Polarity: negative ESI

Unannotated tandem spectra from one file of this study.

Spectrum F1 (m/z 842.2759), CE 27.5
BEGIN PEAKS
507.208=27
345.156=20
343.140=25
272.064=22
271.061=225
151.004=68
119.050=41
61.988=999
END PEAKS

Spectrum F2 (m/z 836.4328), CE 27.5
BEGIN PEAKS
61.988=999
END PEAKS

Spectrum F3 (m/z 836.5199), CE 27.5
BEGIN PEAKS
61.988=999
END PEAKS

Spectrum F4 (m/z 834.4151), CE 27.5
BEGIN PEAKS
71.014=21
61.988=999
END PEAKS

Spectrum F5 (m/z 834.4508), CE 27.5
BEGIN PEAKS
61.988=999
END PEAKS

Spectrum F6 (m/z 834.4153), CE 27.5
BEGIN PEAKS
61.988=999
END PEAKS

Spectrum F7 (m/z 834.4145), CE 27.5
BEGIN PEAKS
61.988=999
END PEAKS

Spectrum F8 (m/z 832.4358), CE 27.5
BEGIN PEAKS
61.988=999
END PEAKS

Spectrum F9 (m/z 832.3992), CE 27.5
BEGIN PEAKS
61.988=999
END PEAKS

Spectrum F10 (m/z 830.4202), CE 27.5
BEGIN PEAKS
61.988=999
END PEAKS

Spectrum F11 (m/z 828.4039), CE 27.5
BEGIN PEAKS
61.988=999
END PEAKS

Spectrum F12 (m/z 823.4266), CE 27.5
BEGIN PEAKS
823.424=238
513.284=89
309.207=244
227.128=82
209.118=368
197.118=101
171.102=86
78.959=73
71.014=74
61.988=999
END PEAKS

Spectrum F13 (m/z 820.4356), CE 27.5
BEGIN PEAKS
61.988=999
END PEAKS

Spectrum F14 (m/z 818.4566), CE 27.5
BEGIN PEAKS
61.988=999
END PEAKS

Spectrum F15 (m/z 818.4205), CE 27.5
BEGIN PEAKS
61.988=999
END PEAKS

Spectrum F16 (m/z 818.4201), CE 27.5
BEGIN PEAKS
61.988=999
END PEAKS

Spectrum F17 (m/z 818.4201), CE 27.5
BEGIN PEAKS
61.988=999
END PEAKS

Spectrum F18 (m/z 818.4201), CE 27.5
BEGIN PEAKS
61.988=999
END PEAKS

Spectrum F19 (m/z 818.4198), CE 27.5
BEGIN PEAKS
513.286=40
61.988=999
END PEAKS

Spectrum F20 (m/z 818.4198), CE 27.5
BEGIN PEAKS
61.988=999
END PEAKS

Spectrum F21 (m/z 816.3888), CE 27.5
BEGIN PEAKS
61.988=999
END PEAKS

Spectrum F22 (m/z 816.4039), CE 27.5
BEGIN PEAKS
61.988=999
END PEAKS

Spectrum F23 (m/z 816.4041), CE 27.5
BEGIN PEAKS
61.988=999
END PEAKS

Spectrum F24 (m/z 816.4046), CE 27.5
BEGIN PEAKS
61.988=999
END PEAKS

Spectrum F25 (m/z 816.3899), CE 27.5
BEGIN PEAKS
209.118=36
61.988=999
END PEAKS

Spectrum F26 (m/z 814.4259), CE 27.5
BEGIN PEAKS
61.988=999
END PEAKS

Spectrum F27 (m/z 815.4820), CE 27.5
BEGIN PEAKS
797.411=87
278.220=83
277.217=849
255.233=70
253.093=84
241.012=59
227.129=125
209.118=999
171.103=63
78.959=114
END PEAKS

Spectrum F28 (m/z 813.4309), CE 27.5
BEGIN PEAKS
209.118=22
89.024=123
88.988=999
88.004=21
61.988=41
60.993=177
END PEAKS

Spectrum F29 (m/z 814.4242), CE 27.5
BEGIN PEAKS
61.988=999
END PEAKS

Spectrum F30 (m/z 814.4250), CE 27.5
BEGIN PEAKS
61.988=999
END PEAKS

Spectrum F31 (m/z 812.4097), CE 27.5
BEGIN PEAKS
61.988=999
END PEAKS

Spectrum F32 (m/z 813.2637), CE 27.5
BEGIN PEAKS
652.212=249
651.209=999
489.155=541
488.147=237
473.124=419
242.058=117
231.064=127
230.058=893
227.035=127
215.035=228
END PEAKS

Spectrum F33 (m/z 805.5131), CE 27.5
BEGIN PEAKS
294.215=102
293.212=999
275.202=57
253.093=179
223.134=56
195.139=88
101.024=21
71.014=23
61.988=22
59.014=26
END PEAKS

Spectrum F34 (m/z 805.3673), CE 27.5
BEGIN PEAKS
617.226=47
287.056=176
272.064=94
271.061=999
151.004=524
135.045=109
119.050=227
107.014=138
93.035=48
65.003=76
END PEAKS

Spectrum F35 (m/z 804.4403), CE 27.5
BEGIN PEAKS
61.988=999
END PEAKS

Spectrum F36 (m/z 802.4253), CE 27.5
BEGIN PEAKS
61.988=999
END PEAKS

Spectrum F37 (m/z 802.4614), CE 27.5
BEGIN PEAKS
61.988=999
END PEAKS

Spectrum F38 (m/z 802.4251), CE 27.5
BEGIN PEAKS
61.988=999
END PEAKS

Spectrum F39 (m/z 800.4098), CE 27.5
BEGIN PEAKS
61.988=999
END PEAKS

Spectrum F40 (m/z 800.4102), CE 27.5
BEGIN PEAKS
61.988=999
END PEAKS

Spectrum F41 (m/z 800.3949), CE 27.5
BEGIN PEAKS
61.988=999
END PEAKS

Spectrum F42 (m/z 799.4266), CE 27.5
BEGIN PEAKS
799.426=999
781.414=53
255.233=353
241.012=339
209.118=436
201.113=532
152.996=153
96.970=165
78.959=654
61.988=90
END PEAKS

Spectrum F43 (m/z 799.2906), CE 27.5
BEGIN PEAKS
506.159=136
505.156=999
179.035=122
162.028=51
161.025=961
135.045=133
133.030=224
89.025=44
71.014=48
59.014=67
END PEAKS

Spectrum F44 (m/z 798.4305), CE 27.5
BEGIN PEAKS
61.988=999
END PEAKS

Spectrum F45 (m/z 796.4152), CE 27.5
BEGIN PEAKS
61.988=999
END PEAKS

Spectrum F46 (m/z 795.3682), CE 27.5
BEGIN PEAKS
89.024=34
88.988=999
61.988=41
60.993=155
END PEAKS

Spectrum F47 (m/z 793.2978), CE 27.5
BEGIN PEAKS
117.929=61
117.019=49
116.929=999
99.926=93
73.029=30
61.988=23
END PEAKS

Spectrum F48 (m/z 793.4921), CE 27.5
BEGIN PEAKS
294.179=75
293.176=760
237.109=59
236.105=875
222.158=77
221.155=999
220.147=386
192.116=67
71.014=81
61.988=121
END PEAKS

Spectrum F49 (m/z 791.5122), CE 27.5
BEGIN PEAKS
498.294=183
497.291=999
423.290=30
294.215=42
293.212=388
125.025=20
61.988=53
END PEAKS

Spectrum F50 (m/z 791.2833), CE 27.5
BEGIN PEAKS
117.929=61
117.020=42
116.929=999
99.926=84
73.029=22
END PEAKS

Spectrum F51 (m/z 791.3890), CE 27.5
BEGIN PEAKS
272.064=87
271.061=999
177.019=39
151.004=339
119.050=232
116.929=46
107.014=98
93.035=46
83.014=35
65.003=54
END PEAKS

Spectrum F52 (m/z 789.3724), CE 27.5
BEGIN PEAKS
272.064=81
271.061=999
177.019=39
151.004=346
119.050=229
116.929=94
107.014=95
93.035=50
83.014=39
65.003=54
END PEAKS

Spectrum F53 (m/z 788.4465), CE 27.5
BEGIN PEAKS
61.988=999
END PEAKS

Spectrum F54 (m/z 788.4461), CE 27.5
BEGIN PEAKS
61.988=999
END PEAKS

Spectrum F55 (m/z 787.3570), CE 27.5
BEGIN PEAKS
272.064=89
271.061=999
177.019=40
151.004=346
119.050=228
107.014=100
93.035=58
83.014=38
65.003=55
61.988=80
END PEAKS

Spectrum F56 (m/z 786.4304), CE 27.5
BEGIN PEAKS
61.988=999
END PEAKS

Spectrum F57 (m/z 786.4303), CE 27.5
BEGIN PEAKS
61.988=999
END PEAKS

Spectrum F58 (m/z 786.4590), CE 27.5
BEGIN PEAKS
726.436=65
713.424=155
712.421=632
278.221=95
277.217=999
209.118=262
168.043=43
78.959=243
61.988=394
59.014=162
END PEAKS

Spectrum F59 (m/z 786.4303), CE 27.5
BEGIN PEAKS
61.988=999
END PEAKS

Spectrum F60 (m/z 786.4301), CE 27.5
BEGIN PEAKS
712.421=62
277.217=39
209.118=59
78.959=29
61.988=999
END PEAKS
